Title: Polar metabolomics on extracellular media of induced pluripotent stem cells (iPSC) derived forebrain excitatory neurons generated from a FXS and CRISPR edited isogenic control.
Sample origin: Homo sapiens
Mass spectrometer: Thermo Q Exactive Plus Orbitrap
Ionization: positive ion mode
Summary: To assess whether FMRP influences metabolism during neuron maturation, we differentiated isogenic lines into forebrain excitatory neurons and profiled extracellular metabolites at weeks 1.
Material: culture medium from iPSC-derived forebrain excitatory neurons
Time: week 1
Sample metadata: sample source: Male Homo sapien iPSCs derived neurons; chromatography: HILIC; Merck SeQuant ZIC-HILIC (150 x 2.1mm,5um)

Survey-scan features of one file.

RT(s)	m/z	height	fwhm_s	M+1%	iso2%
522	185.128	4.0e4	9	-	-
522	110.035	3.8e4	14	-	-
522	118.073	3.3e4	19	-	-
523	367.164	3.3e5	23	14	-
523	233.062	3.0e5	16	15	17
523	111.069	2.4e5	17	-	-
523	76.040	2.1e5	14	-	-
523	339.021	1.3e5	20	-	-
523	338.104	1.2e5	12	-	-
523	180.062	1.1e5	26	-	-
523	203.051	1.0e5	17	-	-
523	230.045	1.0e5	17	-	-
523	260.055	9.6e4	14	-	-
523	219.029	8.8e4	10	-	-
523	257.041	5.7e4	17	-	-
523	411.128	5.6e4	20	-	-
523	157.028	5.2e4	33	-	-
523	114.128	5.2e4	106	-	-
523	236.081	4.5e4	10	-	-
523	376.051	4.4e4	9	-	-
523	173.129	3.7e4	22	-	-
523	163.087	3.7e4	14	-	-
523	131.082	3.7e4	71	-	-
523	161.093	3.2e4	9	-	-
525	361.101	1.7e5	13	-	-
525	220.040	1.3e5	22	-	-
525	398.046	1.0e5	17	-	-
525	139.988	7.3e4	74	-	-
525	72.045	5.9e4	71	-	-
525	196.039	5.9e4	22	-	-
525	516.072	5.8e4	12	-	-
525	288.191	4.9e4	6	-	-
525	288.994	4.8e4	13	-	-
525	404.062	4.5e4	16	-	-
525	275.103	3.1e4	7	-	-
526	148.060	4.4e5	7	-	-
526	317.039	1.8e5	17	-	-
526	156.096	1.7e5	10	-	-
526	249.039	1.7e5	16	-	-
526	115.089	1.5e5	55	-	-
